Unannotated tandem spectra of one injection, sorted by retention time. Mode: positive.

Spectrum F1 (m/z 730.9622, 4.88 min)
[70.068,11]
[86.097,19]
[136.075,12]
[169.136,100]
[170.142,10]
[183.152,17]
[197.132,76]
[198.135,9]
[211.148,24]
[231.174,19]
[302.152,8]
[310.217,25]
[367.242,13]
[441.313,11]
[478.280,8]
[510.811,29]
[511.311,21]
[559.341,32]
[559.834,13]
[560.346,8]
[601.884,16]
[602.376,9]
[615.878,23]
[616.379,20]
[616.891,10]
[672.425,16]
[672.921,13]
[730.970,40]

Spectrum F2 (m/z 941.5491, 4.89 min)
[136.077,49]
[169.136,16]
[181.100,31]
[183.152,9]
[197.132,16]
[211.147,17]
[231.173,19]
[258.112,13]
[264.139,9]
[275.107,14]
[292.134,94]
[293.137,14]
[310.217,10]
[324.233,9]
[421.178,72]
[422.181,16]
[441.313,29]
[615.880,13]
[617.301,17]
[730.387,22]
[730.963,23]
[731.464,17]
[825.966,20]
[826.466,17]
[826.968,10]
[882.507,16]
[883.010,13]
[941.550,100]

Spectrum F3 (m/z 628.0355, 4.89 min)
[70.067,11]
[86.098,27]
[118.088,12]
[136.077,100]
[137.080,13]
[169.135,23]
[181.101,56]
[182.103,7]
[183.151,20]
[197.131,23]
[211.146,7]
[230.119,9]
[231.173,36]
[232.176,9]
[258.080,6]
[258.113,14]
[264.137,12]
[275.107,22]
[292.134,68]
[293.135,14]
[310.219,8]
[404.154,6]
[421.177,39]
[422.180,10]
[510.809,10]
[511.307,9]
[598.834,7]
[617.299,9]

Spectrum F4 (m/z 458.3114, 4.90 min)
[70.067,11]
[86.098,9]
[110.074,13]
[132.103,6]
[137.027,5]
[138.068,3]
[166.063,21]
[178.053,3]
[178.137,5]
[183.152,24]
[211.147,20]
[217.152,4]
[223.158,21]
[224.161,5]
[233.142,4]
[234.129,19]
[251.154,100]
[252.154,10]
[261.137,9]
[279.148,9]
[319.222,4]
[324.232,5]
[325.106,8]
[346.231,5]
[364.239,69]
[365.243,18]
[376.202,34]
[377.205,11]

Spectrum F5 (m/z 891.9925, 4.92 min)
[197.131,19]
[199.111,19]
[227.106,69]
[230.117,42]
[249.130,16]
[296.202,42]
[298.180,16]
[326.176,44]
[331.166,40]
[342.186,16]
[395.271,28]
[397.251,18]
[455.272,26]
[475.229,81]
[476.232,22]
[496.320,19]
[527.290,15]
[583.332,84]
[584.335,29]
[608.349,17]
[626.361,41]
[707.418,40]
[708.418,17]
[714.891,26]
[715.392,19]
[725.429,100]
[726.432,41]
[809.430,18]

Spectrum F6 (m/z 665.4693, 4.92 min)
[70.067,4]
[86.098,6]
[183.152,53]
[184.155,7]
[211.147,90]
[212.149,12]
[245.189,12]
[246.193,2]
[306.222,5]
[308.200,4]
[324.232,15]
[325.236,4]
[342.244,100]
[343.246,20]
[421.288,13]
[422.289,3]
[455.330,8]
[456.333,2]
[506.379,4]
[534.374,6]
[535.378,2]
[552.383,8]
[553.384,3]
[622.038,5]
[665.469,54]

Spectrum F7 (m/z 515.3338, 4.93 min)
[70.066,18]
[86.097,7]
[110.074,39]
[183.118,6]
[183.154,25]
[197.133,6]
[200.140,11]
[211.145,12]
[223.159,12]
[233.144,10]
[251.153,20]
[261.140,7]
[268.148,10]
[288.168,7]
[337.201,8]
[342.243,7]
[347.190,19]
[348.175,10]
[365.201,100]
[366.201,15]
[374.226,6]
[392.237,6]
[393.245,12]
[450.290,6]
[462.253,7]
[478.284,50]
[479.286,19]
[489.296,7]

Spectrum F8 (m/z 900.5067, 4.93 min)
[197.130,7]
[200.142,35]
[227.106,13]
[228.137,16]
[230.117,14]
[234.149,13]
[296.201,11]
[326.177,12]
[331.167,11]
[342.187,11]
[455.271,12]
[467.281,8]
[475.229,17]
[583.333,26]
[584.335,11]
[626.359,7]
[638.360,16]
[707.418,8]
[714.891,97]
[715.392,100]
[715.894,58]
[716.394,21]
[725.430,21]
[726.431,9]
[834.487,12]
[846.452,16]
[847.458,10]
[865.489,7]

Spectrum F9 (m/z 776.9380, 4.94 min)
[86.098,10]
[150.060,14]
[197.131,10]
[199.111,48]
[227.107,100]
[228.109,14]
[249.131,23]
[296.201,13]
[297.191,13]
[298.181,43]
[326.176,56]
[327.180,10]
[342.187,24]
[345.719,12]
[397.251,53]
[398.253,12]
[455.273,32]
[468.328,10]
[472.299,11]
[475.230,80]
[475.797,11]
[476.233,20]
[496.320,59]
[497.324,18]
[555.338,10]
[583.333,62]
[584.337,26]
[593.372,11]

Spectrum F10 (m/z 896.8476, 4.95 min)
[120.082,5]
[197.131,5]
[200.143,30]
[228.138,16]
[234.148,11]
[308.201,5]
[342.187,8]
[368.211,5]
[390.243,5]
[455.275,6]
[467.280,7]
[516.815,7]
[527.291,8]
[537.312,5]
[580.847,6]
[583.333,12]
[584.337,5]
[638.360,12]
[639.364,5]
[714.891,100]
[715.394,79]
[715.893,40]
[716.395,16]
[764.434,5]
[834.485,11]
[846.452,14]
[847.457,6]
[865.491,7]

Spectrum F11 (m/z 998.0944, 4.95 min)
[101.072,12]
[136.078,11]
[197.133,9]
[211.147,13]
[231.174,12]
[249.164,26]
[258.112,33]
[277.160,21]
[292.133,12]
[324.235,8]
[405.219,54]
[406.222,14]
[421.179,14]
[441.314,27]
[506.268,10]
[534.265,56]
[535.267,14]
[730.387,13]
[730.962,15]
[731.467,16]
[843.476,17]
[844.481,8]
[882.505,17]
[883.010,14]
[883.513,8]
[939.049,11]
[939.552,10]
[998.095,100]

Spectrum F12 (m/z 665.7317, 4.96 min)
[70.067,12]
[86.098,32]
[101.073,19]
[136.078,47]
[169.136,21]
[183.152,72]
[197.130,14]
[211.147,100]
[212.152,10]
[230.116,11]
[231.173,35]
[245.188,13]
[249.163,46]
[258.112,29]
[277.159,16]
[292.135,14]
[324.232,18]
[342.244,92]
[343.248,19]
[405.219,29]
[406.220,9]
[421.288,12]
[455.330,11]
[510.806,9]
[534.264,24]
[535.272,8]
[552.386,12]
[622.037,30]

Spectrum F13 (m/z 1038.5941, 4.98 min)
[120.083,15]
[129.105,15]
[169.137,6]
[197.130,5]
[244.133,36]
[245.121,12]
[296.166,6]
[296.203,6]
[340.168,7]
[341.188,100]
[342.191,19]
[395.237,11]
[428.222,19]
[429.222,7]
[453.254,11]
[526.279,10]
[527.290,7]
[583.337,7]
[635.361,5]
[653.374,17]
[654.374,9]
[714.893,32]
[715.395,28]
[715.896,13]
[827.444,6]
[933.555,7]
[1032.620,9]
[1033.630,5]

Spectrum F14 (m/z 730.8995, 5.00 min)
[86.099,14]
[110.073,27]
[156.079,17]
[159.095,6]
[169.138,5]
[173.132,100]
[174.135,10]
[183.153,17]
[187.147,52]
[197.132,7]
[201.127,39]
[211.148,19]
[215.143,22]
[217.086,7]
[223.160,6]
[235.122,8]
[251.156,8]
[253.134,23]
[266.129,13]
[284.166,18]
[302.177,20]
[324.232,5]
[363.185,7]
[364.168,9]
[397.172,7]
[518.255,9]
[670.289,6]
[687.354,8]

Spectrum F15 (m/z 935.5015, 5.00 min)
[110.073,6]
[120.083,17]
[129.105,10]
[136.077,7]
[183.153,5]
[195.117,7]
[197.132,4]
[217.138,5]
[244.133,35]
[245.134,8]
[251.154,6]
[278.155,9]
[296.168,8]
[323.177,7]
[341.189,100]
[342.192,19]
[367.242,6]
[377.222,5]
[395.234,9]
[410.210,5]
[458.197,5]
[488.261,5]
[526.278,8]
[527.292,17]
[528.298,6]
[673.353,5]
[708.339,7]
[821.427,6]

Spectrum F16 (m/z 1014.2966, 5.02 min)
[120.082,15]
[136.078,6]
[147.079,3]
[183.151,4]
[187.148,8]
[211.148,4]
[217.137,4]
[226.123,4]
[244.133,37]
[245.134,7]
[278.155,3]
[296.164,5]
[323.176,7]
[341.188,100]
[342.190,19]
[343.191,3]
[377.225,4]
[392.200,5]
[395.236,8]
[410.209,4]
[488.257,5]
[491.271,5]
[526.277,8]
[527.285,4]
[640.375,8]
[641.375,4]
[645.353,4]
[673.348,4]

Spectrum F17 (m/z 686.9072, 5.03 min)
[70.067,25]
[86.099,16]
[110.074,33]
[183.153,86]
[184.155,16]
[187.111,78]
[211.148,71]
[215.107,32]
[223.160,10]
[244.097,16]
[245.190,34]
[251.153,12]
[342.244,100]
[343.248,20]
[344.151,12]
[364.238,9]
[376.207,8]
[411.217,9]
[458.198,22]
[459.199,8]
[459.745,9]
[461.291,14]
[494.242,10]
[564.822,24]
[565.321,16]
[571.282,22]
[607.339,12]
[680.350,19]

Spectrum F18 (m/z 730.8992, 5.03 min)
[70.067,9]
[86.099,17]
[101.072,8]
[110.073,28]
[120.083,14]
[136.077,12]
[156.079,22]
[159.095,7]
[169.139,9]
[173.132,100]
[183.154,20]
[187.147,43]
[188.152,6]
[197.133,9]
[201.128,41]
[211.149,18]
[215.142,19]
[216.140,7]
[217.086,7]
[251.154,12]
[253.135,17]
[266.129,11]
[284.165,18]
[302.176,20]
[324.233,9]
[364.168,11]
[397.174,8]
[670.289,11]

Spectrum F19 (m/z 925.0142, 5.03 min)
[86.098,36]
[120.083,61]
[136.078,54]
[169.137,33]
[197.132,33]
[211.147,27]
[231.174,53]
[292.135,31]
[323.177,43]
[365.200,89]
[392.200,71]
[410.211,38]
[478.286,62]
[491.270,30]
[640.378,100]
[641.381,33]
[786.460,36]
[786.792,55]
[787.128,43]
[787.457,27]
[835.481,33]
[835.815,41]
[836.149,30]
[873.177,27]
[873.511,39]
[873.845,33]
[911.202,25]
[911.539,24]

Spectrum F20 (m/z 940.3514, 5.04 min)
[86.098,44]
[120.083,65]
[129.104,37]
[136.077,100]
[169.137,66]
[197.132,62]
[211.148,32]
[216.138,54]
[231.175,79]
[258.112,45]
[292.134,51]
[315.209,34]
[421.181,38]
[428.295,64]
[441.315,42]
[574.374,38]
[574.875,31]
[730.964,32]
[731.467,34]
[815.470,50]
[815.804,72]
[816.139,62]
[816.470,34]
[864.495,50]
[864.829,44]
[865.161,40]
[902.522,50]
[902.857,43]

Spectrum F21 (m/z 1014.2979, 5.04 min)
[120.083,15]
[129.104,7]
[136.078,7]
[147.081,4]
[183.152,4]
[187.147,7]
[195.116,4]
[211.148,4]
[215.144,4]
[216.102,5]
[226.120,4]
[244.134,32]
[245.134,7]
[278.153,5]
[296.165,4]
[323.179,8]
[341.189,100]
[342.191,19]
[367.237,3]
[392.196,6]
[395.238,11]
[410.208,6]
[488.260,6]
[491.267,5]
[526.277,10]
[527.288,5]
[640.377,10]
[673.349,5]

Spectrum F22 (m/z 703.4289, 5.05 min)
[70.067,18]
[86.098,68]
[118.089,15]
[136.078,100]
[169.138,32]
[181.101,27]
[183.152,31]
[197.132,29]
[199.184,77]
[211.148,22]
[227.179,94]
[228.183,16]
[231.175,100]
[258.112,39]
[292.134,90]
[310.217,14]
[390.245,21]
[404.152,14]
[405.222,18]
[407.274,15]
[421.181,53]
[422.184,16]
[518.310,30]
[534.268,21]
[619.357,14]
[647.351,72]
[648.357,21]
[683.411,16]

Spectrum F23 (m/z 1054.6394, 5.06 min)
[136.079,18]
[199.185,14]
[211.148,9]
[227.179,27]
[231.175,10]
[258.113,13]
[292.135,29]
[390.247,15]
[405.220,9]
[407.272,8]
[421.180,28]
[422.184,7]
[441.315,27]
[442.319,8]
[518.307,19]
[534.266,16]
[619.358,12]
[647.351,54]
[648.353,20]
[730.966,8]
[731.466,7]
[843.476,10]
[939.055,13]
[939.555,12]
[956.563,11]
[995.598,11]
[996.099,10]
[1054.640,100]

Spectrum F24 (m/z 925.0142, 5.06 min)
[86.098,23]
[110.074,19]
[120.083,68]
[136.078,40]
[169.137,22]
[211.147,25]
[226.122,23]
[231.174,38]
[295.145,25]
[296.166,19]
[323.177,51]
[341.189,19]
[365.200,98]
[366.204,18]
[392.201,95]
[393.203,22]
[395.236,27]
[410.211,40]
[478.286,70]
[479.289,21]
[491.269,31]
[526.279,23]
[640.379,100]
[641.381,35]
[786.461,27]
[786.791,29]
[787.133,24]
[835.818,20]

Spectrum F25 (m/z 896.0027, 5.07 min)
[120.083,54]
[129.106,15]
[159.114,19]
[166.063,19]
[197.132,15]
[201.128,30]
[211.147,17]
[216.102,15]
[226.121,16]
[231.175,17]
[244.135,15]
[251.155,100]
[278.153,15]
[295.147,19]
[296.169,18]
[300.197,15]
[323.177,43]
[364.242,90]
[365.244,15]
[392.201,59]
[393.204,19]
[395.237,21]
[410.211,40]
[526.280,20]
[640.378,62]
[641.383,23]
[673.350,19]
[715.396,16]

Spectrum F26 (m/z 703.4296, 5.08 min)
[70.067,20]
[86.098,69]
[101.072,16]
[136.078,100]
[169.138,30]
[181.100,33]
[183.152,38]
[197.131,26]
[199.184,95]
[211.148,25]
[227.180,78]
[231.174,87]
[232.178,16]
[249.163,15]
[258.113,40]
[292.134,84]
[293.137,14]
[355.170,14]
[390.249,29]
[404.151,14]
[405.221,17]
[407.274,16]
[421.180,45]
[510.815,15]
[518.308,24]
[534.267,22]
[647.353,53]
[648.352,21]

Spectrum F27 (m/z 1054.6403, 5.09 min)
[120.083,29]
[136.078,41]
[197.132,16]
[199.185,17]
[211.148,19]
[227.179,38]
[231.174,23]
[258.113,16]
[292.136,40]
[323.180,21]
[390.245,16]
[392.200,37]
[410.211,22]
[421.179,39]
[441.316,38]
[491.270,17]
[518.309,25]
[527.290,16]
[534.267,22]
[640.379,37]
[647.352,59]
[648.357,19]
[673.354,19]
[682.865,16]
[730.966,21]
[821.423,15]
[956.565,15]
[1054.641,100]

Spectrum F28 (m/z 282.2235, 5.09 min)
[81.046,10]
[82.055,8]
[83.062,11]
[91.055,5]
[93.046,6]
[95.062,70]
[96.066,4]
[110.073,34]
[120.083,27]
[128.084,100]
[129.086,6]
[282.221,5]

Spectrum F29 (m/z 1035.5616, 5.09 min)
[120.083,41]
[159.116,13]
[187.111,14]
[212.144,18]
[226.124,16]
[231.176,13]
[278.155,15]
[295.148,20]
[296.165,20]
[313.156,14]
[323.177,51]
[341.189,23]
[344.189,43]
[377.228,14]
[392.201,73]
[393.203,16]
[395.234,20]
[410.210,43]
[411.215,13]
[491.270,38]
[509.281,14]
[526.279,27]
[527.283,14]
[543.321,13]
[583.334,13]
[640.378,100]
[641.382,37]
[673.350,17]

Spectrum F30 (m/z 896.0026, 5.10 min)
[86.099,17]
[120.083,64]
[173.132,24]
[183.156,17]
[187.146,22]
[223.160,17]
[226.122,22]
[234.131,19]
[244.132,18]
[251.155,100]
[252.158,20]
[278.154,32]
[295.145,25]
[296.168,24]
[323.176,52]
[341.187,19]
[364.241,98]
[365.246,18]
[367.240,20]
[392.200,75]
[393.200,20]
[395.234,21]
[410.212,42]
[491.269,39]
[526.278,23]
[543.322,17]
[640.380,65]
[641.378,27]

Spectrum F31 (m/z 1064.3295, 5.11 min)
[120.083,9]
[147.078,4]
[173.132,11]
[201.127,7]
[226.122,4]
[244.134,33]
[245.135,6]
[278.154,4]
[284.165,4]
[296.165,6]
[302.177,7]
[323.176,7]
[341.188,100]
[342.191,19]
[367.242,3]
[377.227,3]
[392.201,5]
[395.236,7]
[410.209,5]
[488.260,6]
[491.271,3]
[526.280,9]
[527.290,9]
[640.378,8]
[641.382,3]
[645.356,3]
[673.352,7]
[674.353,3]

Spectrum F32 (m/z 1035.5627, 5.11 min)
[120.083,52]
[169.138,15]
[231.176,15]
[278.156,17]
[295.146,17]
[296.168,15]
[323.178,56]
[341.188,30]
[344.189,39]
[363.183,17]
[367.240,16]
[392.200,84]
[393.202,20]
[395.235,29]
[410.212,50]
[411.215,16]
[419.727,19]
[491.270,54]
[509.279,20]
[526.279,32]
[583.333,18]
[640.379,100]
[641.381,43]
[673.349,26]
[682.365,16]
[682.865,16]
[727.415,17]
[926.516,16]

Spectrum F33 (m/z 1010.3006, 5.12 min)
[120.083,19]
[159.116,11]
[187.112,15]
[212.143,10]
[226.123,11]
[231.175,12]
[278.155,9]
[295.146,11]
[295.182,9]
[296.165,12]
[323.178,43]
[392.201,60]
[393.201,15]
[395.236,20]
[410.211,36]
[491.270,34]
[492.273,9]
[509.282,13]
[526.281,17]
[543.323,12]
[640.377,100]
[641.382,34]
[673.353,12]
[708.345,14]
[821.431,17]
[908.821,10]
[909.162,14]
[909.490,13]

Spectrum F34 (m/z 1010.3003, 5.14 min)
[120.083,19]
[159.116,9]
[187.111,14]
[212.143,11]
[226.123,10]
[278.156,9]
[295.146,13]
[295.183,9]
[296.168,10]
[323.178,38]
[392.200,57]
[393.203,14]
[395.236,17]
[410.212,32]
[458.195,8]
[491.270,32]
[492.273,9]
[509.282,11]
[526.281,16]
[543.323,13]
[640.378,100]
[641.382,35]
[673.351,12]
[708.344,16]
[821.432,17]
[908.824,9]
[909.159,12]
[909.493,9]

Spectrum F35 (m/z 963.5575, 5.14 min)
[86.098,49]
[120.083,63]
[129.106,35]
[136.078,88]
[169.137,72]
[183.152,50]
[197.132,64]
[211.148,41]
[231.175,100]
[258.114,39]
[292.135,44]
[299.213,57]
[310.219,31]
[392.200,40]
[421.181,35]
[441.316,45]
[615.882,37]
[640.379,38]
[730.968,39]
[731.467,46]
[797.432,41]
[798.438,37]
[798.936,30]
[871.972,39]
[872.475,44]
[928.514,65]
[929.017,67]
[929.515,33]

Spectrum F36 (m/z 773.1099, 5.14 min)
[120.083,15]
[150.061,28]
[155.121,12]
[183.115,13]
[199.113,25]
[200.143,100]
[227.108,63]
[228.138,34]
[245.134,17]
[249.132,27]
[308.203,12]
[326.179,34]
[342.188,36]
[368.212,12]
[409.252,13]
[427.280,14]
[455.273,37]
[467.283,15]
[472.302,18]
[475.231,42]
[486.281,13]
[537.314,14]
[555.340,14]
[583.335,96]
[584.339,34]
[620.351,13]
[638.363,44]
[639.367,13]

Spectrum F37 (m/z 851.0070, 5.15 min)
[70.067,24]
[86.098,57]
[120.083,80]
[129.105,27]
[136.079,24]
[169.137,71]
[173.132,43]
[183.152,38]
[197.132,27]
[200.144,47]
[201.129,30]
[211.149,47]
[226.122,22]
[231.174,62]
[244.134,59]
[245.135,25]
[296.162,23]
[338.141,61]
[341.189,100]
[342.189,27]
[409.215,58]
[410.215,29]
[437.212,98]
[438.215,23]
[441.313,43]
[550.296,41]
[583.331,27]
[638.361,24]

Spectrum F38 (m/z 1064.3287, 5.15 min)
[120.083,9]
[147.079,3]
[173.132,11]
[201.128,7]
[244.133,30]
[245.133,5]
[278.154,3]
[284.167,3]
[296.167,5]
[302.176,6]
[323.176,5]
[341.189,100]
[342.193,17]
[343.194,3]
[367.241,4]
[377.225,3]
[392.201,7]
[395.236,7]
[410.213,4]
[428.219,3]
[488.260,6]
[491.268,4]
[526.280,7]
[527.288,4]
[640.378,7]
[641.378,3]
[673.350,6]
[674.354,2]

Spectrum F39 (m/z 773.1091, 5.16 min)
[86.098,12]
[120.083,14]
[150.061,36]
[199.111,24]
[200.143,100]
[217.138,14]
[227.107,65]
[228.138,34]
[245.134,17]
[249.132,28]
[308.200,14]
[326.178,29]
[342.188,31]
[409.251,14]
[427.278,16]
[455.275,38]
[456.276,12]
[467.280,16]
[472.300,16]
[475.231,40]
[486.281,13]
[537.312,14]
[555.342,17]
[583.336,92]
[584.339,33]
[620.351,14]
[638.363,41]
[639.366,18]

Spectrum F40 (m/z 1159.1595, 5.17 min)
[199.113,6]
[227.108,29]
[249.132,6]
[308.204,6]
[326.177,35]
[327.180,5]
[342.189,9]
[409.251,4]
[455.274,10]
[472.300,4]
[475.231,100]
[476.234,23]
[477.232,7]
[583.335,40]
[584.337,13]
[603.292,9]
[638.363,11]
[764.445,4]
[809.435,6]
[865.494,13]
[866.497,5]
[908.503,9]
[933.560,6]
[1032.631,14]
[1033.629,9]
[1057.559,61]
[1058.563,34]
[1059.564,14]

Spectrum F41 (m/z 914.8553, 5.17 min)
[120.083,20]
[150.062,14]
[197.133,16]
[199.111,25]
[226.123,25]
[227.107,65]
[249.132,21]
[296.202,15]
[326.178,46]
[340.169,34]
[341.186,15]
[342.188,25]
[425.263,18]
[453.255,54]
[454.254,18]
[455.271,36]
[472.301,17]
[475.232,100]
[476.235,24]
[583.336,84]
[584.339,34]
[635.364,21]
[638.364,34]
[653.375,75]
[654.379,28]
[809.430,14]
[834.485,15]
[908.507,16]

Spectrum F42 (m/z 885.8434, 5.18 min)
[101.073,19]
[120.083,37]
[150.061,20]
[169.137,25]
[173.132,23]
[197.132,38]
[199.112,23]
[227.107,88]
[249.131,22]
[296.202,26]
[326.178,52]
[342.187,32]
[395.277,18]
[453.254,35]
[455.276,41]
[475.231,85]
[476.234,19]
[527.293,19]
[555.340,23]
[566.341,100]
[567.343,31]
[583.335,98]
[584.339,40]
[602.348,40]
[602.853,21]
[638.359,23]
[749.952,18]
[809.434,20]

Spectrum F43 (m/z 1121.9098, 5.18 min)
[86.098,40]
[120.083,61]
[136.078,46]
[169.137,72]
[185.168,44]
[197.133,78]
[213.164,47]
[231.174,70]
[258.113,43]
[292.135,42]
[310.218,73]
[421.179,49]
[441.315,78]
[640.380,60]
[730.966,100]
[731.468,85]
[731.971,34]
[743.760,49]
[744.093,53]
[744.429,36]
[830.813,47]
[868.509,42]
[1008.231,37]
[1008.564,63]
[1008.899,64]
[1009.235,41]
[1009.565,34]
[1094.693,54]

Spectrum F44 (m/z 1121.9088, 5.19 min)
[120.082,78]
[136.079,69]
[169.137,81]
[185.169,51]
[197.133,75]
[211.148,41]
[213.164,54]
[231.175,67]
[258.113,56]
[292.134,54]
[310.218,84]
[392.202,44]
[421.181,59]
[441.316,88]
[615.884,43]
[640.379,81]
[730.966,100]
[731.466,80]
[743.757,46]
[744.095,54]
[744.430,38]
[830.813,49]
[831.147,41]
[1008.231,47]
[1008.565,72]
[1008.897,69]
[1009.233,39]
[1094.691,46]

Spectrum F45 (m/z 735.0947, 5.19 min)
[120.082,21]
[150.061,63]
[169.137,17]
[183.151,25]
[197.132,18]
[199.111,43]
[211.148,34]
[217.137,17]
[227.108,68]
[245.131,30]
[249.132,33]
[308.204,23]
[326.176,28]
[342.186,48]
[427.276,22]
[455.277,48]
[472.299,25]
[475.234,41]
[476.237,17]
[486.283,20]
[523.821,20]
[524.324,18]
[555.335,24]
[583.335,100]
[584.340,46]
[638.366,24]
[682.406,16]
[733.438,18]

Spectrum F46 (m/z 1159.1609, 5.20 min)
[227.106,33]
[244.134,15]
[249.131,6]
[326.177,30]
[327.180,6]
[342.187,8]
[392.201,9]
[410.212,6]
[455.274,10]
[475.231,100]
[476.234,22]
[477.231,7]
[491.271,8]
[537.313,6]
[583.335,36]
[584.337,13]
[603.290,11]
[638.364,12]
[809.431,6]
[865.493,15]
[866.496,6]
[908.502,9]
[1032.627,17]
[1033.631,9]
[1057.558,63]
[1058.561,36]
[1059.564,14]
[1156.632,6]

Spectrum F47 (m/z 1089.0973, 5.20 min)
[120.082,36]
[187.148,24]
[201.127,15]
[212.146,16]
[226.122,17]
[231.174,14]
[245.133,15]
[278.154,18]
[295.145,15]
[295.183,16]
[296.166,19]
[323.178,45]
[367.244,16]
[392.201,74]
[393.203,14]
[394.212,13]
[395.236,25]
[410.212,44]
[491.271,37]
[509.279,17]
[526.280,24]
[527.286,20]
[621.806,13]
[640.378,100]
[641.381,33]
[673.355,23]
[840.497,15]
[884.948,15]

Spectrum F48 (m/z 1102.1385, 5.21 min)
[120.082,7]
[199.113,7]
[201.127,6]
[227.107,31]
[244.132,10]
[326.177,37]
[327.180,6]
[341.189,16]
[342.188,12]
[392.202,5]
[455.273,10]
[472.300,7]
[475.230,100]
[476.234,24]
[477.230,9]
[583.335,37]
[584.339,12]
[603.293,10]
[638.362,8]
[640.378,5]
[751.448,13]
[809.434,7]
[908.503,7]
[1046.647,10]
[1047.651,5]
[1057.560,34]
[1058.559,22]
[1059.564,9]

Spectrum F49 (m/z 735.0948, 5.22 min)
[120.084,15]
[150.061,40]
[183.151,15]
[195.119,15]
[199.110,41]
[211.145,20]
[217.136,16]
[227.108,67]
[245.135,18]
[249.133,31]
[308.200,20]
[326.175,19]
[342.187,38]
[358.224,17]
[409.253,17]
[415.750,18]
[427.284,17]
[455.275,52]
[472.300,27]
[475.233,31]
[486.281,23]
[523.831,17]
[524.327,20]
[555.340,16]
[583.339,100]
[584.338,35]
[638.363,21]
[733.439,23]

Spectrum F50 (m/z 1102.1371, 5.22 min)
[120.082,11]
[199.111,7]
[227.107,33]
[244.134,10]
[249.131,6]
[298.182,7]
[326.178,36]
[327.179,9]
[341.189,16]
[342.189,15]
[392.198,6]
[455.272,12]
[475.231,100]
[476.236,19]
[477.234,9]
[583.335,43]
[584.334,17]
[603.288,9]
[638.364,11]
[640.378,7]
[682.403,6]
[751.449,11]
[908.507,7]
[933.555,6]
[1046.642,9]
[1057.558,38]
[1058.563,20]
[1059.562,9]

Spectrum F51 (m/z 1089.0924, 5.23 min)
[120.083,51]
[173.131,19]
[187.147,25]
[197.131,24]
[201.127,38]
[226.123,32]
[231.175,22]
[278.155,19]
[295.147,20]
[296.166,27]
[300.198,39]
[323.179,65]
[326.179,20]
[367.241,18]
[377.228,19]
[392.200,88]
[393.204,20]
[395.233,29]
[410.211,60]
[491.271,54]
[509.284,25]
[526.281,38]
[527.290,30]
[622.366,22]
[640.379,100]
[641.383,35]
[673.348,25]
[840.499,23]

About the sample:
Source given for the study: food metagenome
MS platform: maXis
Run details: extract: ethanol-water (19:1); material: Cheese_cow_soft_not_bloomy; setting: solid material, frozen; method: C18 reverse phase UHPLC, ESI positive, Bruker maXis impact HD
Data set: GFOP - Food - Beverage - Data set 1
Repository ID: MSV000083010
